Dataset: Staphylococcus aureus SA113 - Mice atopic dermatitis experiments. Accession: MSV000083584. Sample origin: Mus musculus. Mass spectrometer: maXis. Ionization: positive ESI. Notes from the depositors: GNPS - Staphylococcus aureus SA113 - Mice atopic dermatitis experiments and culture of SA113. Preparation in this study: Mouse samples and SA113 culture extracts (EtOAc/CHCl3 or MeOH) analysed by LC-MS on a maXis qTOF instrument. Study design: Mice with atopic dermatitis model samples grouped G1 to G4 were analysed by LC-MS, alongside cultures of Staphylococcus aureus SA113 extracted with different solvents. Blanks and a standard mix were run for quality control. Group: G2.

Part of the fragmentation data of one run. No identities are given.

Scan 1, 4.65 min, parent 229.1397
mz,intensity
93.070,540
95.082,280
107.086,211
109.061,155
109.101,435
111.082,429
119.088,181
131.000,142
133.104,155
135.106,125
137.096,429
138.103,165
169.050,105
175.147,171
176.121,155
176.147,297
181.127,198
182.087,270
183.141,999
185.116,112
192.147,168
193.158,452
194.162,92
210.148,132
211.129,165
211.169,366
212.107,79
229.141,560

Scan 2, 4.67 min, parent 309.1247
mz,intensity
80.019,254
99.047,214
107.084,226
113.099,230
121.066,205
134.102,221
135.112,210
137.046,201
147.117,205
149.097,282
159.126,185
179.103,326
193.120,387
195.092,278
218.114,278
223.099,246
236.113,286
242.064,197
249.063,201
274.189,201
275.192,733
289.176,185
289.214,221
291.117,250
291.197,584
292.199,214
293.209,999
294.214,290

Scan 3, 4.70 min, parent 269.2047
mz,intensity
85.033,91
100.920,86
109.069,119
111.082,89
142.126,132
151.104,214
163.145,99
165.122,99
173.138,70
177.092,119
179.110,64
182.156,97
194.158,103
203.127,126
205.068,105
209.061,80
216.182,72
225.106,113
233.154,80
234.203,91
242.032,89
250.156,68
251.160,136
251.203,999
252.198,399
253.177,124
253.205,70
267.167,109

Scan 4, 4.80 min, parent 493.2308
mz,intensity
125.102,369
167.093,327
175.086,398
177.155,297
189.085,315
215.130,291
227.124,458
231.029,351
249.112,981
250.125,291
259.164,547
267.112,553
267.160,303
277.176,291
287.163,547
293.209,333
303.159,291
305.136,547
367.222,380
375.212,416
455.262,666
455.347,321
457.295,434
459.270,559
459.317,321
490.364,416
491.257,999
491.309,630

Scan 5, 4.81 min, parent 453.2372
mz,intensity
175.056,78
189.109,86
197.095,71
227.093,87
227.127,236
231.162,79
232.142,71
233.143,65
245.140,68
247.094,74
250.153,60
253.136,63
267.160,107
269.170,64
270.181,62
277.223,63
279.142,76
312.255,64
329.961,60
359.133,68
365.104,64
417.259,65
419.245,75
435.255,74
436.330,107
451.234,241
451.264,206
453.244,999

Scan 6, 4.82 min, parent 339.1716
mz,intensity
117.088,176
127.081,222
137.049,173
149.091,196
153.127,196
161.025,160
163.070,327
165.092,216
175.145,170
179.073,193
193.124,157
201.085,186
209.082,150
209.139,153
227.127,242
237.073,147
237.155,157
247.206,180
253.140,229
261.184,167
293.144,173
294.135,160
295.142,170
298.146,219
304.190,160
323.182,150
323.214,199
337.200,999

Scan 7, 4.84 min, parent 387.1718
mz,intensity
105.070,999
106.067,69
111.046,77
121.067,160
122.066,80
123.081,54
139.070,57
147.065,59
151.078,75
161.131,72
165.084,84
175.093,62
213.081,57
233.079,93
269.211,63
275.156,61
281.171,69
289.183,82
307.197,99
315.215,65
325.170,66
326.196,59
335.164,61
367.205,59
368.245,69
369.209,72
369.232,154
385.191,76

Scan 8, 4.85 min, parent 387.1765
mz,intensity
105.069,999
106.074,167
113.058,91
121.062,392
129.057,194
169.119,84
181.127,99
186.117,105
203.129,88
211.075,99
223.068,82
237.121,154
245.139,89
251.195,86
253.137,93
259.107,82
289.171,112
305.212,88
323.184,122
325.194,99
333.157,97
335.223,86
355.230,135
367.096,105
367.261,97
385.149,95
385.226,150
387.177,282

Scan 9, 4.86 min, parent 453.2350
mz,intensity
95.049,280
97.100,359
147.117,346
157.059,259
167.109,666
169.119,289
189.120,311
197.080,316
197.097,307
227.135,307
228.132,359
245.145,526
245.207,245
261.146,259
303.179,237
312.151,263
323.187,329
351.173,232
375.229,316
388.040,298
408.254,285
415.176,280
433.242,430
435.265,289
437.247,535
438.252,285
451.262,999
451.320,307

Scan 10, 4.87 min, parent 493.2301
mz,intensity
139.052,445
171.100,369
175.114,411
190.132,472
210.091,390
211.063,356
229.138,568
245.115,383
245.149,451
250.158,534
251.085,363
259.158,356
279.162,342
309.095,349
367.185,397
413.738,397
415.241,458
437.261,451
455.278,369
459.314,349
461.251,383
473.275,992
474.272,363
490.230,349
491.176,363
491.210,356
491.266,917
491.302,999

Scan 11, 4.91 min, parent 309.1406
mz,intensity
99.043,701
129.051,326
147.079,270
148.044,403
159.123,282
162.065,999
167.108,359
169.086,298
176.117,298
179.081,282
181.147,353
188.083,442
193.123,282
197.130,298
207.099,287
209.095,276
211.135,342
221.090,315
235.074,668
236.071,386
248.077,370
251.100,419
255.105,364
273.176,292
277.123,287
281.155,403
293.203,452
307.187,282

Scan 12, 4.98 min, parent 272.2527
mz,intensity
96.091,16
107.088,10
123.059,10
135.082,11
183.172,18
209.117,14
211.161,10
224.232,57
234.228,11
236.237,50
237.222,13
254.021,10
254.081,15
254.247,999
255.249,138
256.247,13
272.256,110

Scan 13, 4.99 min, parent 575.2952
mz,intensity
161.083,315
165.132,276
171.095,280
177.055,241
189.108,273
213.114,471
227.132,999
228.095,237
228.131,361
245.132,489
254.249,315
272.256,216
325.202,244
331.148,237
335.227,340
383.209,301
387.200,833
389.234,330
398.230,227
401.214,383
415.221,241
416.245,248
522.277,248
539.329,259
540.291,379
557.289,833
559.346,531
573.329,322

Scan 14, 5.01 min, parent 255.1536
mz,intensity
93.069,45
95.089,47
100.912,14
105.047,25
119.087,33
121.064,16
121.099,20
135.109,47
145.102,14
147.117,14
154.075,16
163.111,136
164.115,43
173.089,24
181.064,19
181.125,45
182.115,28
191.096,14
191.186,19
199.167,15
209.081,16
209.119,83
210.123,25
227.127,999
228.134,81
229.131,27
236.237,29
253.145,19

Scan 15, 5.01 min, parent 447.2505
mz,intensity
95.046,165
97.098,148
99.044,238
111.078,153
115.075,157
157.085,176
171.078,145
171.104,398
189.109,234
203.122,277
213.111,217
217.142,291
227.129,639
231.087,155
231.122,400
240.997,167
245.138,684
246.149,143
259.148,999
273.168,822
277.135,284
327.140,157
393.279,176
427.264,150
429.246,773
430.238,150
431.252,238
445.262,305

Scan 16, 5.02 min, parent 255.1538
mz,intensity
95.084,42
97.018,24
97.047,33
97.063,39
97.098,28
101.059,59
107.088,21
118.075,29
119.088,29
121.103,36
125.083,21
125.100,25
135.115,34
141.094,28
145.107,41
161.092,31
163.105,141
163.154,27
173.135,24
181.120,109
209.091,30
209.124,113
209.157,36
227.125,999
228.100,66
228.128,169
236.135,27
236.206,41

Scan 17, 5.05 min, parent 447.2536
mz,intensity
103.051,47
125.090,43
171.099,72
189.108,89
195.133,48
203.129,86
213.102,177
214.102,77
218.145,59
227.119,375
228.126,106
231.111,410
245.131,221
246.131,76
259.042,45
259.130,65
259.149,84
268.099,43
273.157,334
274.169,62
301.093,43
383.199,89
401.211,138
427.251,55
429.233,999
430.241,302
430.304,50
445.244,71

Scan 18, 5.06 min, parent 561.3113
mz,intensity
118.089,101
129.093,99
171.105,133
171.133,90
213.110,111
223.066,94
227.130,141
277.147,141
293.208,173
307.194,118
333.155,110
355.206,287
356.214,107
363.223,102
369.222,105
373.224,614
387.234,184
401.212,342
402.228,92
406.259,103
415.231,113
441.253,172
509.305,106
525.302,414
525.366,105
526.305,235
543.316,999
545.336,153

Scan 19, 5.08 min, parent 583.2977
mz,intensity
95.053,377
125.093,324
171.138,350
181.109,382
187.096,293
191.110,330
193.097,324
213.126,293
249.103,288
267.157,345
287.123,319
295.185,366
303.195,492
306.211,303
331.216,314
349.180,403
351.133,335
385.259,450
395.153,293
395.205,586
396.224,335
409.223,466
423.197,293
427.269,309
442.251,293
565.295,298
581.288,999
581.326,967

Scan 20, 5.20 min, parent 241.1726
mz,intensity
80.027,221
93.069,272
100.082,268
110.067,332
117.095,132
119.087,72
136.120,161
142.093,170
149.134,689
152.110,157
167.036,144
177.125,400
185.085,149
186.060,144
195.138,999
196.148,149
197.105,187
209.049,68
213.147,684
224.170,115
241.176,200

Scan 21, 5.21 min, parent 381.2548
mz,intensity
113.058,59
125.096,65
149.128,47
165.049,50
177.084,47
179.101,50
181.057,82
205.136,51
224.139,52
259.153,53
267.087,49
267.156,60
271.083,54
275.161,52
285.099,56
285.185,70
286.151,52
287.201,50
291.195,50
293.175,64
317.203,45
333.197,77
345.139,57
345.246,56
363.231,50
379.186,98
379.246,142
381.259,999

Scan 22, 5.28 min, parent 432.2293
mz,intensity
93.066,133
107.087,253
119.086,999
134.067,115
135.079,142
136.082,87
177.095,103
197.156,115
201.151,107
207.111,89
219.067,142
252.087,105
257.174,101
259.118,139
272.190,89
273.178,166
279.244,115
281.138,133
282.147,121
283.150,87
297.209,109
332.228,206
413.217,129
413.264,261
415.141,97
415.218,671
416.217,230
417.228,97

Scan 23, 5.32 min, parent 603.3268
mz,intensity
97.102,46
171.099,200
172.107,36
189.113,109
190.115,64
201.113,35
227.125,838
228.129,44
241.148,35
245.134,103
251.142,34
291.190,31
318.295,33
379.213,61
397.218,576
398.218,99
415.231,999
416.234,176
549.308,86
567.312,279
568.334,57
569.305,34
585.249,31
585.327,317
586.327,69
587.339,56
601.328,45
601.371,40

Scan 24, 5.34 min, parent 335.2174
mz,intensity
123.110,98
163.117,90
189.102,66
217.049,75
221.107,81
223.086,75
235.146,109
254.110,34
267.163,57
277.147,94
279.230,68
281.208,104
288.184,74
288.700,34
291.195,74
297.235,75
298.251,70
317.140,74
319.217,55
333.184,64
335.219,999

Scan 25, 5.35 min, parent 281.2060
mz,intensity
95.081,704
97.059,344
123.078,467
145.835,147
155.107,442
161.133,713
165.172,655
190.108,327
204.189,327
205.181,500
207.139,458
219.216,565
239.170,614
241.143,589
253.256,475
261.220,327
263.202,999
264.187,393
279.220,336

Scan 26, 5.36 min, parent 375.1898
mz,intensity
149.066,162
175.091,206
176.090,153
179.056,286
183.140,122
211.075,214
213.107,160
218.082,101
231.131,105
259.076,112
275.125,166
277.095,168
287.112,105
314.246,112
315.141,236
315.168,124
319.131,235
327.155,103
330.176,118
343.172,652
344.127,122
344.171,214
345.134,99
356.286,128
357.226,305
358.198,999
359.199,284
373.302,145

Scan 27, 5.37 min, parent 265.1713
mz,intensity
97.092,506
120.955,114
197.150,234
205.116,82
221.129,367
249.107,158
249.174,297
249.222,999

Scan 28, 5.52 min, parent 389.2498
mz,intensity
97.101,159
139.112,139
163.103,134
171.085,111
181.123,97
188.143,147
190.111,50
192.100,106
201.121,53
201.152,481
202.148,175
227.106,134
227.142,125
228.130,109
229.183,109
230.991,47
237.142,92
245.137,999
245.278,61
250.146,156
259.161,100
267.062,103
273.119,184
353.291,128
371.251,526
372.240,340
376.154,128
387.226,250

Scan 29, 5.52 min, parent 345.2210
mz,intensity
111.086,211
119.086,149
125.099,155
137.120,134
153.095,136
155.107,110
157.095,160
158.080,108
163.058,115
171.131,113
175.096,134
185.102,153
185.116,157
189.108,151
203.126,999
204.118,104
217.146,819
219.210,104
223.181,128
251.210,106
268.225,104
271.219,223
281.184,123
299.179,108
327.251,211
328.253,151
343.240,144
345.217,483

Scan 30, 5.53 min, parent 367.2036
mz,intensity
95.080,799
127.082,656
149.096,485
171.101,500
175.107,799
178.059,600
187.006,799
193.085,585
203.026,471
231.177,899
234.127,571
245.064,713
246.145,728
261.277,713
292.159,600
301.114,614
305.272,713
306.228,542
309.137,585
313.224,471
323.193,999
346.123,514
347.178,728
347.246,485
348.234,614
349.271,713
365.141,670
365.217,870

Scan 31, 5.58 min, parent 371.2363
mz,intensity
97.066,72
97.100,68
107.073,55
109.099,112
113.097,64
125.099,97
141.100,48
151.109,67
159.098,54
171.100,88
189.104,108
203.131,52
227.129,90
245.191,57
255.171,67
291.192,52
296.147,54
327.221,102
331.179,61
337.232,51
345.140,65
353.232,49
354.298,93
355.297,49
369.207,51
369.265,56
369.313,63
371.240,999

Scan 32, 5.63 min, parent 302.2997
mz,intensity
121.096,30
167.075,19
179.155,18
188.033,22
217.145,26
233.080,24
235.079,22
238.260,32
240.205,19
252.272,38
254.280,65
256.260,20
266.218,22
266.282,33
267.274,40
282.282,122
283.134,20
283.165,20
283.214,19
283.279,75
284.244,28
284.293,547
285.225,23
285.269,28
285.294,104
300.220,23
300.254,21
302.303,999

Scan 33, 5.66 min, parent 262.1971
mz,intensity
93.070,125
125.102,286
135.080,257
147.123,130
151.076,117
153.086,130
159.040,115
163.110,247
166.164,85
172.137,188
177.141,125
199.136,623
202.105,76
217.146,999
218.146,264
229.089,78
239.111,100
245.177,906
246.182,183
253.078,188

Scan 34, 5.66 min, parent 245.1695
mz,intensity
93.072,27
97.103,93
107.090,45
125.099,172
126.105,39
135.081,49
139.075,15
153.094,45
171.079,14
171.103,31
171.145,86
181.116,21
189.099,11
189.116,13
193.114,13
198.924,12
199.105,15
199.139,134
200.149,10
207.181,16
217.059,13
217.146,999
218.154,144
218.252,11
229.150,10

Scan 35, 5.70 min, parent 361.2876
mz,intensity
121.069,504
141.062,418
145.120,999
147.105,566
159.119,380
163.140,411
164.104,387
165.127,511
169.058,411
169.122,333
215.051,395
223.139,434
230.084,341
233.224,418
277.104,325
279.197,527
287.112,434
287.168,434
295.226,535
296.305,372
323.236,387
325.276,434
327.213,387
341.246,403
342.296,333
344.228,465
345.253,860
359.217,775

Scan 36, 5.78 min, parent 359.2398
mz,intensity
95.048,74
101.095,73
107.085,86
125.098,71
153.095,89
163.075,63
171.101,114
171.136,120
183.141,65
187.128,103
189.050,60
189.109,315
190.111,89
199.128,159
217.143,999
218.148,255
245.171,62
267.117,77
280.135,59
280.269,60
295.191,86
313.205,122
314.207,133
323.278,63
339.249,65
357.232,65
357.255,69
359.235,574

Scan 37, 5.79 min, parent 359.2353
mz,intensity
79.054,22
93.072,40
95.083,24
97.080,21
97.097,41
107.089,22
125.096,86
135.073,22
143.106,21
157.120,25
171.097,76
171.136,54
172.104,31
172.140,21
173.110,33
175.078,24
189.112,209
199.133,151
217.080,21
217.143,999
218.157,62
271.189,23
277.223,24
279.236,53
313.200,74
314.204,34
323.253,47
341.272,32

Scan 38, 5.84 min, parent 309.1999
mz,intensity
95.074,30
135.081,38
153.090,73
161.097,31
165.088,117
166.093,34
167.105,38
171.102,102
171.137,29
175.097,29
175.119,64
177.128,32
179.113,35
193.121,713
194.125,107
210.112,30
234.164,28
236.123,28
247.196,32
263.207,28
264.209,34
267.142,31
268.068,29
291.195,999
292.193,202
292.236,44
293.190,31
307.170,30

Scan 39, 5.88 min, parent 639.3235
mz,intensity
95.050,36
137.131,35
139.109,43
153.093,34
165.089,46
199.153,37
201.123,36
238.145,34
239.127,36
314.285,41
331.182,52
333.195,66
337.106,74
338.108,93
341.220,39
345.241,38
401.225,34
402.229,38
423.203,39
437.193,35
451.232,81
452.241,38
605.336,35
622.439,35
636.382,42
637.306,85
637.361,112
639.333,999

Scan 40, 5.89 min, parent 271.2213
mz,intensity
95.084,735
101.061,547
113.094,396
115.073,113
125.129,763
137.136,999
141.125,518
158.122,622
187.112,490
198.154,688
199.130,122
207.179,273
211.017,452
213.162,659
219.207,490
235.094,443
235.208,970
253.194,311
253.226,358
254.182,330
254.209,132

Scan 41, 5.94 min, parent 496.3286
mz,intensity
97.100,40
99.041,43
104.085,39
104.107,450
105.107,45
117.067,41
125.005,37
137.100,38
184.073,999
185.073,61
199.036,37
223.132,41
225.110,54
236.132,45
239.130,65
245.092,42
277.208,48
293.134,44
295.150,77
296.145,43
299.259,39
303.090,36
313.274,95
439.352,40
478.334,87
479.327,63
494.271,55
494.327,61

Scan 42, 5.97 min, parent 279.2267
mz,intensity
95.051,350
95.078,390
95.091,542
97.099,556
109.104,635
111.082,304
135.123,251
137.098,562
137.132,701
138.135,317
151.078,331
151.154,291
159.116,304
165.130,337
173.129,291
173.139,357
181.129,337
187.142,476
191.143,245
205.097,436
209.157,999
210.161,820
211.105,298
223.171,331
244.213,503
245.074,265
261.224,450
277.172,562

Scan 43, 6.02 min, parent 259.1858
mz,intensity
111.100,70
129.053,64
131.076,17
139.095,71
139.116,56
167.070,78
170.129,56
177.091,53
179.024,25
185.120,52
196.138,59
197.152,49
207.952,25
213.150,61
215.138,68
219.107,45
230.119,91
231.157,999
232.153,103
233.157,24
239.088,32
259.190,70

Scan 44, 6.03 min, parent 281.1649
mz,intensity
121.066,795
121.146,217
123.046,518
138.098,926
141.092,999
151.147,614
153.091,602
156.135,457
165.127,590
173.117,614
183.151,385
206.099,542
236.175,590
245.199,553
263.198,650
263.239,590
265.143,433
279.128,975
279.227,313

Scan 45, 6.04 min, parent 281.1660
mz,intensity
95.085,200
109.099,233
121.104,304
133.102,283
137.098,200
139.111,262
143.096,216
143.124,279
151.110,221
154.115,258
163.145,266
179.139,237
179.188,250
180.150,208
197.196,204
205.120,233
223.098,254
224.173,204
235.258,200
244.201,279
246.237,225
249.077,271
261.205,304
263.167,233
263.239,999
264.232,366
265.225,233
279.231,745

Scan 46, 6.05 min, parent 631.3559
mz,intensity
123.079,66
125.097,102
171.107,162
189.111,215
199.126,65
217.145,102
227.126,746
229.131,65
229.152,64
242.141,72
245.139,130
245.230,102
285.145,74
307.177,68
323.197,67
397.224,600
415.233,516
416.245,223
425.253,71
429.248,70
435.344,67
443.266,999
444.268,230
567.321,135
568.336,69
613.363,472
614.365,209
629.350,105

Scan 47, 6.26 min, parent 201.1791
mz,intensity
89.057,698
102.062,575
103.076,999
126.098,849
141.087,917
155.095,219
175.802,260
197.933,589

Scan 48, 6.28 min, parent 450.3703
mz,intensity
145.119,999
171.112,62
177.112,74
181.119,65
189.049,81
191.104,60
193.080,90
199.145,55
231.203,71
239.059,64
239.183,96
247.169,49
253.146,99
261.185,62
268.152,74
289.232,103
291.122,71
305.123,64
337.180,52
361.302,51
389.294,49
407.328,93
414.235,60
419.264,64
431.174,58
433.351,256
444.182,73
448.273,125

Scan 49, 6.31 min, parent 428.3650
mz,intensity
85.027,93
151.066,36
155.101,32
162.088,31
171.134,41
191.113,29
193.129,37
201.149,33
207.135,32
239.123,43
293.205,41
293.283,42
302.169,30
324.149,29
346.225,35
357.284,39
367.283,36
369.297,80
372.203,35
380.242,32
385.240,34
396.152,37
403.148,32
409.284,64
409.356,30
426.214,30
426.283,46
426.355,999

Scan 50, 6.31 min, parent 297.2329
mz,intensity
95.086,98
99.079,93
110.108,104
123.086,124
123.116,140
137.058,91
161.127,42
163.145,69
171.085,91
172.119,73
177.119,47
179.143,189
181.155,107
224.168,73
227.192,56
236.165,93
237.199,89
237.215,75
257.244,89
257.259,89
260.955,38
263.164,60
279.230,999
295.228,288

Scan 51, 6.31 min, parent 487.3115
mz,intensity
83.088,305
107.086,594
113.095,279
127.110,268
166.109,378
175.153,273
177.104,357
217.144,336
227.216,389
228.211,473
229.167,357
241.155,310
267.082,289
271.212,305
283.259,999
293.208,342
295.220,331
307.109,331
327.246,463
347.236,368
351.240,478
379.207,305
379.271,368
385.188,447
453.358,352
469.372,400
485.312,436
485.343,279
